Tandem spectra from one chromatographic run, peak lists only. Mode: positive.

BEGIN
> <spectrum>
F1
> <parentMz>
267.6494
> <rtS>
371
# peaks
- [98.9864 51]
- [109.0981 28]
- [112.9935 46]
- [118.9177 31]
- [136.9317 68]
- [138.9261 31]
- [152.9533 24]
- [154.9426 49]
- [162.9496 23]
- [166.0611 27]
- [168.9408 26]
- [172.9478 24]
- [174.9507 26]
- [179.9747 26]
- [184.0743 100]
- [184.0963 27]
- [185.9127 31]
- [192.9644 42]
- [198.9637 23]
- [210.9670 47]
- [212.9834 25]
- [228.9843 51]
- [230.9965 44]
- [235.9257 25]
- [239.9349 29]
- [240.0322 26]
- [240.9595 23]
- [248.9331 27]
END

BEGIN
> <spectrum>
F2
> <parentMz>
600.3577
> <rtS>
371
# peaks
- [108.0819 18]
- [122.0606 26]
- [134.0644 18]
- [140.0701 24]
- [152.0761 37]
- [173.0238 19]
- [177.1716 18]
- [188.0938 61]
- [220.0398 27]
- [226.9551 25]
- [233.0701 17]
- [276.0685 31]
- [302.0025 22]
- [384.8569 23]
- [392.3108 18]
- [412.8945 20]
- [436.8575 17]
- [446.1913 18]
- [454.8169 17]
- [457.4225 17]
- [462.2321 18]
- [463.2510 17]
- [482.8760 18]
- [498.2976 24]
- [516.3152 100]
- [517.0696 20]
- [517.3235 28]
- [518.3301 27]
END

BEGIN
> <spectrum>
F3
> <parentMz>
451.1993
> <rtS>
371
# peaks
- [111.1217 9]
- [136.9301 9]
- [140.9319 10]
- [145.0226 9]
- [155.0116 19]
- [198.0527 9]
- [222.0083 9]
- [224.8940 9]
- [244.9457 10]
- [251.9124 9]
- [262.0091 11]
- [278.9320 9]
- [282.2817 14]
- [294.8720 10]
- [313.2766 100]
- [314.2958 9]
- [328.0589 10]
- [332.8852 8]
- [343.3659 9]
- [358.8900 10]
- [368.8743 8]
- [376.9342 10]
- [408.4983 11]
- [415.8438 10]
- [423.1855 13]
- [431.2121 14]
- [432.8195 11]
- [436.8658 10]
END

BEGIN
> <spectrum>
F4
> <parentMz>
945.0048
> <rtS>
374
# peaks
- [104.1073 70]
- [107.9640 53]
- [124.9987 47]
- [299.1938 56]
- [328.1635 38]
- [370.2018 36]
- [373.1524 46]
- [398.2816 53]
- [459.2503 34]
- [485.2799 33]
- [685.8501 78]
- [687.4302 30]
- [692.6948 34]
- [703.7910 28]
- [706.4016 37]
- [740.7794 79]
- [778.7816 43]
- [783.6879 44]
- [796.1669 68]
- [825.4927 39]
- [861.3719 30]
- [874.6349 43]
- [876.3661 27]
- [889.6843 37]
- [898.7123 37]
- [906.1437 46]
- [942.5614 48]
- [944.9921 100]
END

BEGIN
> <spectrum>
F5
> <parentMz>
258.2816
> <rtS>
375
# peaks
- [97.9625 19]
- [119.0870 25]
- [124.9742 22]
- [134.9438 19]
- [136.9330 100]
- [154.9449 53]
- [164.9653 21]
- [170.9671 32]
- [190.9695 20]
- [192.9651 18]
- [194.9060 22]
- [195.9744 20]
- [198.9304 17]
- [200.9272 63]
- [201.9524 25]
- [210.9696 19]
- [212.9356 24]
- [216.9354 30]
- [218.9383 59]
- [219.9462 41]
- [221.9371 19]
- [228.9834 21]
- [230.9270 15]
- [234.9424 17]
- [236.9495 68]
- [237.9523 25]
- [252.9568 35]
- [254.9637 17]
END

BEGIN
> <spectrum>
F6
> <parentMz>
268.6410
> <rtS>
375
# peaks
- [104.1079 100]
- [125.0043 63]
- [135.9258 45]
- [136.9377 62]
- [139.0294 64]
- [149.0296 57]
- [158.0432 63]
- [162.9496 46]
- [167.0449 57]
- [177.9406 49]
- [180.1189 75]
- [180.9478 63]
- [182.9505 55]
- [184.0740 45]
- [185.0724 52]
- [185.8964 54]
- [196.9256 54]
- [198.9640 51]
- [201.9452 54]
- [202.9476 78]
- [206.9306 77]
- [207.9223 65]
- [210.9812 63]
- [215.1469 59]
- [225.0343 62]
- [244.9425 69]
- [249.0336 55]
- [250.9531 46]
END

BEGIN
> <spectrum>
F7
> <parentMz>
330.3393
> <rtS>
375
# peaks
- [106.0863 43]
- [118.9220 38]
- [134.0990 39]
- [136.9326 75]
- [160.0562 38]
- [165.0573 51]
- [185.0968 39]
- [192.9549 41]
- [200.9452 56]
- [204.8944 44]
- [208.9107 37]
- [210.9812 44]
- [220.9154 37]
- [233.9125 51]
- [236.9233 48]
- [244.9519 37]
- [252.9496 39]
- [253.9001 40]
- [254.8777 44]
- [269.9226 41]
- [274.9016 39]
- [275.9122 47]
- [275.9948 41]
- [290.9006 63]
- [291.9062 45]
- [304.9320 34]
- [313.3350 39]
- [330.3439 100]
END

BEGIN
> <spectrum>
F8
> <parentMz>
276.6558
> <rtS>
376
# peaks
- [112.9903 59]
- [125.0001 26]
- [130.0235 29]
- [134.9414 43]
- [150.9710 23]
- [158.0357 26]
- [164.9500 25]
- [167.0474 52]
- [170.9629 24]
- [172.9584 23]
- [175.0323 31]
- [180.9530 23]
- [181.9666 25]
- [184.0744 100]
- [190.9448 27]
- [196.0023 23]
- [198.9621 41]
- [203.9184 27]
- [210.9089 29]
- [212.9335 25]
- [213.1403 29]
- [216.0089 24]
- [224.0025 27]
- [230.9318 31]
- [234.9540 35]
- [240.1014 26]
- [241.0028 27]
- [272.8858 25]
END

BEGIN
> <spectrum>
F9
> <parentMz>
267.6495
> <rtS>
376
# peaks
- [104.1080 29]
- [112.9920 93]
- [114.9919 13]
- [118.9213 19]
- [123.1234 12]
- [125.0013 34]
- [125.0365 14]
- [131.0057 20]
- [136.9329 35]
- [142.9997 13]
- [150.0408 25]
- [159.1209 13]
- [161.0346 17]
- [162.9488 44]
- [172.9558 23]
- [180.9557 22]
- [181.0228 13]
- [184.0740 100]
- [185.0801 13]
- [192.9603 24]
- [193.9569 13]
- [210.9731 22]
- [216.9841 18]
- [221.9312 13]
- [228.9793 36]
- [230.9360 13]
- [232.9516 17]
- [236.9570 13]
END

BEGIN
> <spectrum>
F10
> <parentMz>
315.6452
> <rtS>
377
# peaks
- [95.0961 37]
- [104.1083 84]
- [112.9921 98]
- [131.0034 57]
- [158.0371 70]
- [167.0462 63]
- [168.0366 39]
- [169.0469 43]
- [184.0731 87]
- [192.9557 47]
- [210.9789 44]
- [220.8947 40]
- [232.9304 57]
- [236.9766 49]
- [240.1061 100]
- [240.9410 39]
- [250.9531 37]
- [257.9292 60]
- [264.8873 46]
- [268.1526 38]
- [271.0937 44]
- [275.1392 45]
- [276.0643 42]
- [280.3065 37]
- [290.9006 47]
- [295.1990 58]
- [312.0292 49]
- [314.0383 39]
END

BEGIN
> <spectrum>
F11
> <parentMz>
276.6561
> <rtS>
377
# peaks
- [104.1067 50]
- [112.9945 27]
- [131.0020 49]
- [135.0827 29]
- [158.0382 33]
- [162.9470 34]
- [180.9537 26]
- [184.0744 100]
- [184.9723 66]
- [195.0450 24]
- [197.9855 25]
- [198.9367 35]
- [198.9580 46]
- [212.9224 39]
- [212.9469 52]
- [216.9430 26]
- [226.1074 26]
- [227.9786 25]
- [230.9369 32]
- [234.9577 44]
- [236.9509 25]
- [244.0401 43]
- [247.1152 31]
- [254.9985 27]
- [256.0005 27]
- [260.9150 32]
- [264.0135 25]
- [267.9180 29]
END

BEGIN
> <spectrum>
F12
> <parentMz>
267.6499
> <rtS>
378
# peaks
- [98.9836 16]
- [102.9288 18]
- [104.1079 17]
- [112.9932 46]
- [118.9222 20]
- [131.0026 35]
- [136.9329 26]
- [154.9440 15]
- [158.0507 22]
- [162.9478 18]
- [163.0182 18]
- [167.0490 21]
- [172.9584 18]
- [180.9598 28]
- [184.0749 100]
- [185.0794 16]
- [186.9453 16]
- [197.9323 19]
- [210.9734 42]
- [212.9185 19]
- [219.1795 17]
- [220.1342 18]
- [226.9491 16]
- [232.9516 16]
- [237.1317 16]
- [240.0324 16]
- [242.9469 19]
- [244.9363 15]
END

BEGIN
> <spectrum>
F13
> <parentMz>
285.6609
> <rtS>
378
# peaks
- [104.1077 15]
- [112.9927 42]
- [113.9954 16]
- [124.0039 14]
- [136.9347 16]
- [139.0317 16]
- [149.1329 14]
- [157.9216 17]
- [159.0431 15]
- [180.9639 15]
- [184.0753 61]
- [192.9632 17]
- [206.8934 15]
- [208.0113 18]
- [210.9754 23]
- [215.8920 19]
- [217.9878 15]
- [224.8910 14]
- [226.9131 15]
- [240.0997 16]
- [251.0603 15]
- [252.9369 17]
- [254.9980 15]
- [260.9109 15]
- [260.9407 16]
- [268.3042 100]
- [269.3141 29]
- [269.9207 20]
END

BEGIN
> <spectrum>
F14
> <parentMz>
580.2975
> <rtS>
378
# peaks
- [104.1076 100]
- [105.1109 17]
- [130.0530 16]
- [162.9521 17]
- [173.0265 20]
- [240.1045 16]
- [251.0855 17]
- [264.0393 17]
- [268.0483 19]
- [273.0123 19]
- [285.0142 18]
- [288.9115 16]
- [306.2646 17]
- [314.8218 16]
- [363.8384 22]
- [401.3099 17]
- [419.1865 17]
- [434.0501 20]
- [437.1903 29]
- [449.2083 19]
- [464.7158 18]
- [478.2730 52]
- [516.7846 18]
- [519.9156 17]
- [531.5471 18]
- [534.2874 34]
- [535.2973 16]
- [552.3019 19]
END

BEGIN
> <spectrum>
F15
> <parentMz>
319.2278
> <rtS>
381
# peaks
- [104.1052 41]
- [136.9317 100]
- [152.9522 50]
- [158.9527 45]
- [170.9671 43]
- [187.0351 41]
- [190.9640 44]
- [205.0739 41]
- [206.9048 42]
- [210.8974 48]
- [212.9283 47]
- [215.9095 46]
- [223.9132 62]
- [231.9382 40]
- [232.9285 66]
- [233.9429 39]
- [239.8949 39]
- [254.9476 44]
- [260.9005 42]
- [275.2349 48]
- [276.9066 61]
- [280.0866 47]
- [282.3226 41]
- [297.9214 40]
- [302.3761 52]
- [302.8989 41]
- [314.9257 63]
- [314.9560 46]
END

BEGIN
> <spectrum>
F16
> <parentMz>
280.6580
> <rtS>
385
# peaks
- [93.0723 10]
- [97.0997 10]
- [104.1082 18]
- [107.0149 14]
- [109.1023 11]
- [112.9917 49]
- [113.9951 11]
- [125.0003 11]
- [136.9311 28]
- [139.0342 21]
- [141.0288 12]
- [150.0481 13]
- [154.9415 10]
- [164.9627 11]
- [165.1289 12]
- [172.9495 10]
- [184.0771 100]
- [184.1044 11]
- [185.0771 29]
- [192.9598 20]
- [198.9798 22]
- [210.9719 13]
- [216.9723 20]
- [240.0359 11]
- [240.1014 15]
- [243.9624 14]
- [251.9346 13]
- [265.2405 13]
END

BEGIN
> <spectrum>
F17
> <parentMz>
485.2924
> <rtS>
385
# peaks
- [104.1091 100]
- [105.1106 16]
- [125.0054 15]
- [143.0092 16]
- [157.0241 16]
- [184.0719 61]
- [186.0837 18]
- [216.1318 19]
- [232.1292 20]
- [239.2357 16]
- [270.2874 16]
- [313.2768 71]
- [314.2820 26]
- [328.1779 16]
- [333.1104 16]
- [360.0219 16]
- [365.1467 22]
- [370.7841 22]
- [382.8838 18]
- [401.1665 22]
- [404.7900 30]
- [406.0082 17]
- [406.1566 19]
- [407.1117 15]
- [419.1815 58]
- [430.2892 16]
- [437.1961 41]
- [466.1426 17]
END

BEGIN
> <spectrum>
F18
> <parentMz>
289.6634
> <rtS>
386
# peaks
- [98.9816 52]
- [111.9183 63]
- [112.9947 56]
- [124.9987 47]
- [131.0080 76]
- [139.0317 65]
- [153.9197 62]
- [158.9578 50]
- [164.9934 59]
- [165.9432 59]
- [174.9033 51]
- [184.0755 100]
- [206.9220 55]
- [207.9998 46]
- [210.8916 47]
- [222.8750 50]
- [222.9493 48]
- [232.1413 45]
- [237.1501 45]
- [237.9967 50]
- [238.8879 61]
- [243.9468 47]
- [246.9432 50]
- [251.1082 47]
- [251.9377 53]
- [252.9581 48]
- [260.9118 61]
- [281.0333 53]
END

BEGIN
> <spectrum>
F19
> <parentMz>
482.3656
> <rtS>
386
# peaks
- [98.9895 9]
- [104.1077 100]
- [105.1104 9]
- [109.1044 8]
- [125.0015 13]
- [125.9998 9]
- [155.0105 10]
- [181.0282 12]
- [184.0758 73]
- [186.0756 9]
- [196.9535 9]
- [222.9247 8]
- [243.0586 8]
- [270.2992 10]
- [275.2878 8]
- [288.2049 8]
- [304.2096 8]
- [339.2920 10]
- [357.2443 9]
- [371.0409 9]
- [379.8368 8]
- [401.2621 9]
- [406.7745 9]
- [407.8107 13]
- [438.1688 8]
- [443.1906 14]
- [464.3482 9]
- [482.3676 26]
END

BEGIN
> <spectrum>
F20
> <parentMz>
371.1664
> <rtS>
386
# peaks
- [104.1114 18]
- [127.0788 16]
- [132.9927 17]
- [136.9242 100]
- [142.9402 18]
- [154.9340 55]
- [172.9456 16]
- [174.0805 20]
- [200.9481 14]
- [203.9497 21]
- [209.0977 15]
- [210.8945 19]
- [210.9696 16]
- [236.9142 15]
- [244.9394 19]
- [256.8961 17]
- [271.1986 19]
- [281.9048 16]
- [289.2126 15]
- [292.8994 18]
- [308.9081 15]
- [310.8336 15]
- [310.9143 16]
- [325.2174 15]
- [330.8911 17]
- [341.2891 15]
- [346.8514 17]
- [357.9104 17]
END

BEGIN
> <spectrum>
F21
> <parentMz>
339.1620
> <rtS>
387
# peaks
- [109.0981 25]
- [120.0795 24]
- [142.9376 100]
- [149.1304 29]
- [162.9496 20]
- [170.9958 17]
- [192.9659 16]
- [212.8760 13]
- [224.9179 14]
- [236.9111 18]
- [244.0183 28]
- [247.1215 17]
- [251.1076 18]
- [260.8966 22]
- [265.0979 15]
- [272.8957 28]
- [278.9227 30]
- [290.8972 23]
- [294.9027 22]
- [296.9226 14]
- [298.9184 14]
- [300.8622 22]
- [308.8054 22]
- [312.1613 28]
- [312.9389 13]
- [314.2147 13]
- [322.9638 14]
- [327.0684 17]
END

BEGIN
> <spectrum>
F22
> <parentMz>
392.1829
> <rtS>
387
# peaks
- [98.9974 14]
- [113.9685 13]
- [134.0529 13]
- [136.9236 100]
- [149.0261 28]
- [154.9335 75]
- [157.9707 15]
- [168.0805 16]
- [172.9438 37]
- [182.9451 13]
- [190.9529 20]
- [192.9561 25]
- [195.9048 15]
- [221.9223 15]
- [228.9021 14]
- [231.9321 14]
- [239.9411 16]
- [240.9265 15]
- [272.8375 13]
- [278.1249 13]
- [311.9117 13]
- [333.1454 16]
- [334.1464 13]
- [337.2093 13]
- [341.8224 14]
- [369.1648 23]
- [373.8678 14]
- [387.0346 13]
END

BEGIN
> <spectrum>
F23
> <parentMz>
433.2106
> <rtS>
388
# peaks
- [98.0023 32]
- [98.9836 28]
- [116.0023 43]
- [117.0047 23]
- [136.9229 88]
- [154.9336 100]
- [155.0080 24]
- [172.9468 38]
- [190.9613 25]
- [195.9636 80]
- [209.0833 23]
- [213.9720 40]
- [234.9180 23]
- [236.1245 27]
- [242.9066 26]
- [263.2379 25]
- [267.0685 31]
- [269.9255 28]
- [272.8496 23]
- [276.9048 35]
- [277.9192 27]
- [321.2243 23]
- [321.8274 33]
- [333.1537 45]
- [350.8856 26]
- [351.1511 33]
- [369.1639 24]
- [374.9075 31]
END

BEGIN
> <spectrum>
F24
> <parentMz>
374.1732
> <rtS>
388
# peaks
- [136.9230 85]
- [137.9310 33]
- [140.9201 17]
- [154.9348 100]
- [158.1208 20]
- [158.9277 20]
- [172.9470 30]
- [173.9308 18]
- [183.9370 25]
- [190.9561 35]
- [192.8360 17]
- [192.8858 21]
- [192.9632 17]
- [200.9457 19]
- [210.9523 18]
- [214.9951 20]
- [235.1682 16]
- [253.1807 16]
- [276.8931 18]
- [289.2262 16]
- [291.8518 18]
- [294.9016 24]
- [312.9120 26]
- [318.8958 16]
- [325.8781 18]
- [333.1394 16]
- [346.8524 16]
- [352.9091 20]
END

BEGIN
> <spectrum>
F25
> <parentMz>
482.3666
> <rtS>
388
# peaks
- [104.1074 100]
- [124.0216 17]
- [152.0784 16]
- [159.9026 18]
- [170.0446 16]
- [176.9994 17]
- [179.0441 17]
- [181.0336 22]
- [184.0743 71]
- [197.1435 24]
- [204.9058 17]
- [238.8803 16]
- [240.1117 19]
- [244.9145 21]
- [283.2262 19]
- [290.8429 16]
- [292.9204 34]
- [306.9371 18]
- [313.2770 19]
- [316.2783 24]
- [321.0852 17]
- [332.8779 17]
- [339.1490 17]
- [341.3061 17]
- [426.8315 17]
- [463.2167 17]
- [480.3519 28]
- [482.3730 22]
END

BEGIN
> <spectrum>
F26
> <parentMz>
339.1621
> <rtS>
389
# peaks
- [140.9603 19]
- [142.9396 100]
- [160.9437 19]
- [166.9343 28]
- [179.0094 17]
- [179.9800 26]
- [190.9585 23]
- [196.9240 28]
- [197.9799 16]
- [199.1016 23]
- [206.9249 20]
- [214.9280 19]
- [215.8949 21]
- [216.9313 19]
- [218.9380 16]
- [220.1824 20]
- [255.8764 16]
- [255.9464 21]
- [256.9408 18]
- [258.9012 24]
- [260.8957 31]
- [261.9318 25]
- [291.9130 18]
- [296.9192 17]
- [314.9417 26]
- [324.1702 20]
- [327.8787 24]
- [329.8854 21]
END

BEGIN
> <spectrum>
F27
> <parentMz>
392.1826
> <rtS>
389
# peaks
- [97.9921 14]
- [136.9220 97]
- [140.1439 13]
- [149.0250 23]
- [154.9347 100]
- [166.0765 13]
- [167.0397 15]
- [172.9437 56]
- [190.9538 28]
- [194.9254 16]
- [208.9693 17]
- [213.9692 13]
- [221.9239 13]
- [230.9277 16]
- [232.9304 18]
- [233.0701 14]
- [271.1988 21]
- [272.2517 13]
- [308.8661 15]
- [311.8731 15]
- [327.1943 13]
- [329.8926 13]
- [333.1510 17]
- [337.2174 14]
- [351.1566 30]
- [373.9601 13]
- [381.2811 15]
- [387.1913 18]
END

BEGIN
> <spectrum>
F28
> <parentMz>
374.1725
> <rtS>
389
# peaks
- [136.9244 85]
- [138.9154 19]
- [154.9327 100]
- [165.1289 15]
- [172.9453 16]
- [190.9585 15]
- [191.9444 19]
- [192.8846 15]
- [200.9481 19]
- [209.9562 18]
- [218.1024 19]
- [219.9640 16]
- [230.1202 21]
- [230.9360 17]
- [236.0664 18]
- [240.9272 23]
- [243.8691 16]
- [248.9394 18]
- [252.0767 22]
- [253.9032 16]
- [258.8904 18]
- [276.8909 26]
- [290.9040 18]
- [312.9145 15]
- [318.9349 17]
- [326.8704 20]
- [337.8820 22]
- [346.8694 19]
END

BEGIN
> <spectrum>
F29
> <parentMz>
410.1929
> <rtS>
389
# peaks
- [95.0922 63]
- [98.9935 54]
- [116.0037 52]
- [122.9534 47]
- [125.0009 49]
- [138.1274 56]
- [154.9379 51]
- [181.0362 56]
- [210.9176 52]
- [227.9005 61]
- [270.1312 58]
- [270.9233 57]
- [272.8661 50]
- [273.0042 65]
- [275.8659 58]
- [313.2136 89]
- [314.8559 53]
- [317.9050 58]
- [332.8816 58]
- [334.8598 100]
- [352.8781 93]
- [353.1891 54]
- [354.8831 58]
- [358.3360 58]
- [363.2313 57]
- [363.2692 66]
- [374.6532 50]
- [391.1330 47]
END

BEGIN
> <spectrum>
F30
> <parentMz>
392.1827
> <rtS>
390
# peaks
- [116.0058 23]
- [122.9203 22]
- [136.9228 100]
- [139.0317 22]
- [149.0251 20]
- [154.9343 37]
- [160.0108 24]
- [172.9441 50]
- [185.9100 21]
- [190.9541 69]
- [191.9416 22]
- [203.9127 23]
- [210.8945 41]
- [222.0646 27]
- [228.9014 19]
- [231.9321 24]
- [232.9395 22]
- [238.9218 27]
- [243.1238 21]
- [243.9717 21]
- [310.8792 24]
- [326.0721 23]
- [326.2159 25]
- [334.9326 29]
- [335.1420 24]
- [344.8777 25]
- [346.2892 21]
- [355.9064 22]
END

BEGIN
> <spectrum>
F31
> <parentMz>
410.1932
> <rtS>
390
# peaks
- [115.9998 35]
- [136.9236 45]
- [138.9308 39]
- [140.1439 50]
- [153.0469 45]
- [184.0801 45]
- [210.8916 39]
- [212.9166 52]
- [234.9394 40]
- [251.9282 45]
- [256.8483 43]
- [256.8802 46]
- [259.0538 48]
- [297.8836 49]
- [313.2242 42]
- [319.1979 100]
- [333.8590 37]
- [337.2129 51]
- [337.2933 35]
- [338.2114 52]
- [341.2524 40]
- [352.8768 41]
- [370.8828 61]
- [372.8680 41]
- [376.3424 37]
- [376.8754 52]
- [387.1873 41]
- [394.0906 39]
END

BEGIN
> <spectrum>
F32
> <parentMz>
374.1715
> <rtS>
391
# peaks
- [136.9225 100]
- [154.9333 67]
- [163.0995 19]
- [172.9421 59]
- [180.9425 21]
- [182.9370 25]
- [190.9530 22]
- [191.9444 23]
- [222.9196 21]
- [230.9360 27]
- [240.1230 20]
- [252.8705 21]
- [256.8929 17]
- [260.2403 19]
- [267.8659 18]
- [267.9408 17]
- [276.9023 19]
- [288.8912 17]
- [290.8938 17]
- [292.9059 19]
- [294.9047 18]
- [310.9248 19]
- [312.9196 41]
- [326.8633 19]
- [340.8701 20]
- [354.8967 25]
- [356.9005 19]
- [366.8626 17]
END

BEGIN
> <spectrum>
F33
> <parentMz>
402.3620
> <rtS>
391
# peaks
- [87.0340 18]
- [95.0864 20]
- [113.9678 16]
- [158.9703 17]
- [162.1097 22]
- [163.0189 23]
- [171.9574 18]
- [174.9744 22]
- [191.9416 17]
- [229.0647 16]
- [257.2216 23]
- [268.8994 19]
- [270.8611 19]
- [271.9201 20]
- [278.9121 21]
- [283.2659 100]
- [284.2662 17]
- [301.8953 16]
- [324.9411 24]
- [328.2247 27]
- [341.1921 23]
- [341.2634 18]
- [350.8930 21]
- [354.8184 18]
- [357.8539 19]
- [358.9088 23]
- [361.1519 16]
- [400.2940 17]
END

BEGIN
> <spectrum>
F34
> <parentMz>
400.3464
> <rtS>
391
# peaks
- [95.0825 29]
- [104.0154 40]
- [122.0208 53]
- [123.1234 37]
- [136.9301 29]
- [144.1015 85]
- [158.9101 35]
- [163.0207 35]
- [174.9754 32]
- [179.9800 34]
- [184.0747 64]
- [223.9549 36]
- [239.2364 64]
- [243.1238 33]
- [247.9262 39]
- [283.2648 100]
- [290.9040 36]
- [299.9068 48]
- [305.8781 40]
- [310.9950 33]
- [314.8995 28]
- [325.3472 30]
- [332.2138 31]
- [336.1539 31]
- [341.2303 29]
- [341.2735 65]
- [355.1896 27]
- [375.2197 32]
END

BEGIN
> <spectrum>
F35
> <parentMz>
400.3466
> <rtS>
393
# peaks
- [104.0098 41]
- [125.0076 42]
- [144.1031 71]
- [144.9267 42]
- [176.9729 44]
- [178.9668 42]
- [179.0627 46]
- [184.0801 50]
- [206.1812 43]
- [209.9620 47]
- [227.0331 39]
- [240.9132 50]
- [251.9725 37]
- [254.0269 58]
- [276.8452 37]
- [281.8480 51]
- [283.2672 46]
- [289.1281 40]
- [290.9312 44]
- [295.1899 39]
- [303.1830 37]
- [310.3110 47]
- [315.2209 44]
- [316.9051 42]
- [322.9101 38]
- [390.8339 39]
- [392.8904 40]
- [400.3501 100]
END

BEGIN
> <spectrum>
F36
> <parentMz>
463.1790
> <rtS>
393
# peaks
- [124.0194 32]
- [136.9200 84]
- [140.9107 30]
- [154.9351 59]
- [155.0105 30]
- [161.1331 29]
- [190.9613 32]
- [191.0355 42]
- [228.9644 31]
- [262.9313 32]
- [292.3049 100]
- [293.3074 32]
- [302.9266 35]
- [311.3180 29]
- [329.2315 34]
- [333.1486 54]
- [341.2505 38]
- [342.8351 36]
- [351.1518 41]
- [352.8679 33]
- [355.0883 38]
- [365.1417 29]
- [369.1764 48]
- [370.1865 31]
- [377.1188 29]
- [389.1714 32]
- [419.2598 35]
- [463.1795 87]
END

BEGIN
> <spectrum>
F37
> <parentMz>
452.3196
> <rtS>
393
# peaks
- [123.1167 41]
- [136.9224 65]
- [140.9178 43]
- [172.9401 54]
- [176.9835 39]
- [252.1557 37]
- [278.0917 38]
- [280.3016 100]
- [290.1950 43]
- [303.8799 42]
- [340.2568 43]
- [341.2487 37]
- [344.8759 37]
- [359.2482 37]
- [365.8418 44]
- [369.1704 86]
- [371.0256 45]
- [377.0415 41]
- [382.0159 37]
- [387.1821 41]
- [391.8458 40]
- [404.8501 37]
- [412.4619 37]
- [426.1421 39]
- [437.1987 43]
- [442.8429 41]
- [443.0607 39]
- [450.2910 38]
END

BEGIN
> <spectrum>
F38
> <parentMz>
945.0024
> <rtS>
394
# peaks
- [173.0186 50]
- [307.2650 50]
- [370.0027 30]
- [388.9163 28]
- [503.8190 42]
- [506.8702 35]
- [530.2952 38]
- [561.3469 36]
- [602.6208 38]
- [631.3502 30]
- [692.6948 43]
- [753.3230 33]
- [789.0120 37]
- [811.4408 31]
- [813.9656 68]
- [814.0337 32]
- [824.7781 57]
- [836.2603 68]
- [845.6503 28]
- [847.0920 51]
- [863.0374 30]
- [881.1508 28]
- [883.0541 31]
- [889.4943 40]
- [902.9772 36]
- [925.3311 33]
- [942.9647 29]
- [945.0021 100]
END

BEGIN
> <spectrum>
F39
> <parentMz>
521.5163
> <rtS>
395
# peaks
- [119.0870 40]
- [123.0417 44]
- [184.0747 59]
- [337.2787 41]
- [351.1578 42]
- [358.3661 41]
- [359.9955 47]
- [362.3935 65]
- [368.2209 63]
- [383.1721 43]
- [383.2500 56]
- [387.1756 44]
- [392.1492 45]
- [410.0524 47]
- [434.5021 43]
- [442.1019 40]
- [442.4870 41]
- [445.9769 41]
- [455.1863 51]
- [463.1825 40]
- [474.6545 48]
- [480.4955 41]
- [485.8018 41]
- [489.4979 47]
- [496.1205 47]
- [497.1938 52]
- [498.5060 100]
- [508.0269 53]
END

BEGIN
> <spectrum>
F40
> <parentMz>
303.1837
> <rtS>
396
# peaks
- [91.0565 39]
- [103.0540 33]
- [117.0715 32]
- [119.0132 31]
- [121.0143 41]
- [122.9379 41]
- [122.9931 33]
- [137.0097 100]
- [159.1184 42]
- [164.9985 31]
- [167.0835 41]
- [171.0125 35]
- [190.9915 38]
- [200.9452 39]
- [204.8773 40]
- [212.9224 34]
- [215.9241 42]
- [216.9079 44]
- [218.9262 45]
- [221.9342 45]
- [224.8880 39]
- [230.9300 38]
- [236.8682 39]
- [239.9585 42]
- [242.9004 33]
- [244.0059 36]
- [262.9324 66]
- [291.9709 37]
END

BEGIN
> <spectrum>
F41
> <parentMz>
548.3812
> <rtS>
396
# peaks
- [104.1093 27]
- [110.0272 30]
- [120.9687 27]
- [135.0086 30]
- [144.0774 28]
- [185.0806 27]
- [208.0014 28]
- [208.9826 29]
- [246.9878 29]
- [279.8968 33]
- [339.2260 59]
- [357.2217 32]
- [375.8406 27]
- [398.8180 27]
- [426.8449 29]
- [429.2990 39]
- [434.0003 27]
- [437.1987 28]
- [457.2153 40]
- [458.2188 30]
- [475.2206 100]
- [475.2878 36]
- [480.4650 30]
- [502.2739 30]
- [512.3704 36]
- [524.8007 28]
- [542.2270 31]
- [548.3826 29]
END

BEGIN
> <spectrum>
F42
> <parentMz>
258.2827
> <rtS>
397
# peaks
- [131.0285 16]
- [134.9438 15]
- [154.9387 17]
- [159.9655 22]
- [172.9506 17]
- [174.9849 16]
- [182.9182 14]
- [196.9200 16]
- [198.9163 64]
- [199.9225 15]
- [200.9462 31]
- [201.9260 21]
- [203.9241 25]
- [209.0747 18]
- [216.9305 39]
- [218.9403 62]
- [229.0135 15]
- [230.9344 23]
- [230.9572 16]
- [234.9425 46]
- [236.9504 100]
- [237.9554 16]
- [238.9556 17]
- [242.9532 19]
- [248.9457 28]
- [252.9654 21]
- [254.9635 18]
- [256.3000 18]
END

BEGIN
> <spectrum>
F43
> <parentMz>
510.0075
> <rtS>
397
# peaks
- [104.1073 24]
- [105.1108 21]
- [106.0494 24]
- [155.0166 24]
- [161.1356 24]
- [188.1063 20]
- [338.8778 25]
- [339.2926 100]
- [340.2970 38]
- [369.1679 34]
- [370.1995 22]
- [373.0832 26]
- [382.7865 26]
- [388.9006 34]
- [390.8915 22]
- [409.8026 24]
- [414.8379 24]
- [416.8387 20]
- [417.7982 22]
- [424.9843 20]
- [477.8554 24]
- [480.4868 30]
- [485.3501 27]
- [506.9554 25]
- [507.2825 28]
- [507.8116 20]
- [508.3827 75]
- [508.4146 22]
END

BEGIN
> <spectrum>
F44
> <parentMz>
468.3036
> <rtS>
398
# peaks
- [149.1280 18]
- [241.0513 17]
- [291.8994 19]
- [301.1385 21]
- [312.9424 24]
- [332.1485 25]
- [339.2260 19]
- [341.3038 20]
- [351.1503 21]
- [352.8828 26]
- [356.9095 18]
- [359.0747 19]
- [370.8839 19]
- [371.1736 23]
- [372.8756 22]
- [382.8852 25]
- [383.9126 23]
- [385.1615 20]
- [388.1944 22]
- [388.6573 24]
- [388.8883 18]
- [408.6793 19]
- [426.9930 20]
- [446.8666 17]
- [465.2929 23]
- [466.3016 19]
- [466.7968 20]
- [468.3024 100]
END

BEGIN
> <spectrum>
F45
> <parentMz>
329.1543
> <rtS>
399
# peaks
- [121.0147 36]
- [133.0960 41]
- [160.9917 32]
- [172.9506 44]
- [205.0938 48]
- [231.1387 49]
- [238.9095 34]
- [239.9874 45]
- [240.2721 100]
- [249.9106 52]
- [251.2527 35]
- [251.9173 36]
- [259.8905 39]
- [262.8667 36]
- [262.9293 43]
- [263.8841 56]
- [264.9343 35]
- [265.0396 34]
- [268.9353 34]
- [282.9115 41]
- [284.8631 34]
- [286.0702 49]
- [286.9393 38]
- [288.8912 34]
- [289.1551 48]
- [293.1861 36]
- [304.2964 34]
- [314.8394 42]
END

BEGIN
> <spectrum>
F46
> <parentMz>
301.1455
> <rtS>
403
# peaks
- [118.9211 24]
- [133.0708 23]
- [136.9091 21]
- [136.9319 100]
- [154.9454 46]
- [155.9510 19]
- [157.1014 21]
- [160.9942 21]
- [162.9394 21]
- [165.0190 18]
- [172.9539 35]
- [190.9640 38]
- [194.9101 35]
- [194.9755 19]
- [195.9159 23]
- [196.9172 20]
- [202.9589 23]
- [206.9077 22]
- [210.9692 18]
- [212.9211 17]
- [218.9281 22]
- [228.9894 19]
- [230.9370 23]
- [242.9407 18]
- [247.9794 18]
- [262.9293 19]
- [293.1555 22]
- [299.3590 19]
END

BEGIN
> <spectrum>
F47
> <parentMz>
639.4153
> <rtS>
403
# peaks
- [117.0909 4]
- [133.0845 4]
- [144.0846 4]
- [166.0971 3]
- [188.1008 4]
- [268.1331 3]
- [272.9220 3]
- [301.1385 3]
- [302.1408 3]
- [365.1949 3]
- [416.8590 3]
- [446.8642 3]
- [454.8297 3]
- [467.2475 3]
- [474.0953 3]
- [475.5177 3]
- [488.1470 3]
- [489.6960 3]
- [523.3201 3]
- [525.7723 4]
- [527.0645 4]
- [532.7821 3]
- [534.2669 4]
- [537.7549 3]
- [547.7977 4]
- [611.7914 3]
- [629.8309 3]
- [639.4140 100]
END

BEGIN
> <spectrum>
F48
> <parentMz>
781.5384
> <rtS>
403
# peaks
- [177.1186 24]
- [184.0745 100]
- [185.0779 21]
- [188.1090 32]
- [244.0650 29]
- [365.3167 17]
- [387.2852 19]
- [389.3088 19]
- [423.2793 20]
- [447.0872 22]
- [502.1675 16]
- [526.3275 23]
- [594.2906 18]
- [624.7217 20]
- [626.2249 17]
- [626.7480 16]
- [639.7037 20]
- [647.2814 18]
- [650.2368 20]
- [658.3002 17]
- [658.7650 22]
- [673.6772 21]
- [683.2049 24]
- [694.7444 20]
- [706.7031 25]
- [706.9095 17]
- [738.1708 19]
- [781.5391 94]
END

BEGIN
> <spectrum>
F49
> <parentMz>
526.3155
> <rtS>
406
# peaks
- [98.9841 14]
- [104.1073 8]
- [113.1280 7]
- [125.0021 13]
- [155.0137 19]
- [155.0353 7]
- [167.9799 21]
- [184.0747 100]
- [185.0780 18]
- [216.9890 11]
- [232.9972 7]
- [235.0009 10]
- [263.9068 7]
- [341.3094 45]
- [342.3159 19]
- [343.3032 9]
- [354.3127 10]
- [355.8463 8]
- [356.1354 7]
- [368.3699 9]
- [439.7616 8]
- [459.2204 8]
- [465.2402 28]
- [480.8620 7]
- [482.1765 7]
- [484.2515 8]
- [495.2432 7]
- [496.3023 10]
END

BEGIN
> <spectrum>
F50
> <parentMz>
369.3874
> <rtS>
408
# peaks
- [117.0736 7]
- [123.0748 10]
- [129.0314 7]
- [136.9324 7]
- [158.9653 9]
- [163.1529 7]
- [176.8882 8]
- [177.0312 12]
- [180.9050 7]
- [186.9235 8]
- [199.0202 7]
- [208.9395 12]
- [214.9222 9]
- [216.1026 11]
- [225.1030 9]
- [230.9391 10]
- [232.0231 7]
- [248.8891 7]
- [251.9377 10]
- [252.9116 7]
- [254.0174 7]
- [301.7120 8]
- [312.2036 9]
- [324.2682 10]
- [324.3279 100]
- [325.3314 50]
- [325.9033 10]
- [326.3347 8]
END

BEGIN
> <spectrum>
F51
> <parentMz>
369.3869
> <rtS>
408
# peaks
- [92.0658 8]
- [140.9626 10]
- [151.1104 9]
- [152.9632 11]
- [158.9578 10]
- [191.9526 9]
- [196.9172 11]
- [197.9855 10]
- [240.9163 8]
- [250.8774 9]
- [252.9496 9]
- [261.9157 8]
- [266.8929 11]
- [284.8496 13]
- [284.8765 8]
- [292.8932 12]
- [296.2988 8]
- [299.9098 12]
- [316.9154 13]
- [318.8602 11]
- [319.1908 10]
- [321.8953 13]
- [324.3293 100]
- [325.2174 9]
- [325.3362 20]
- [326.3403 11]
- [329.0582 11]
- [329.8854 11]
END

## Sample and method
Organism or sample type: Homo sapiens
Acquired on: maXis
Sample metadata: method: Bruker maXis qTOF, positive mode, LC-MS/MS; extract: ethyl acetate then methanol; material: sputum; clinical group: cystic fibrosis
Study: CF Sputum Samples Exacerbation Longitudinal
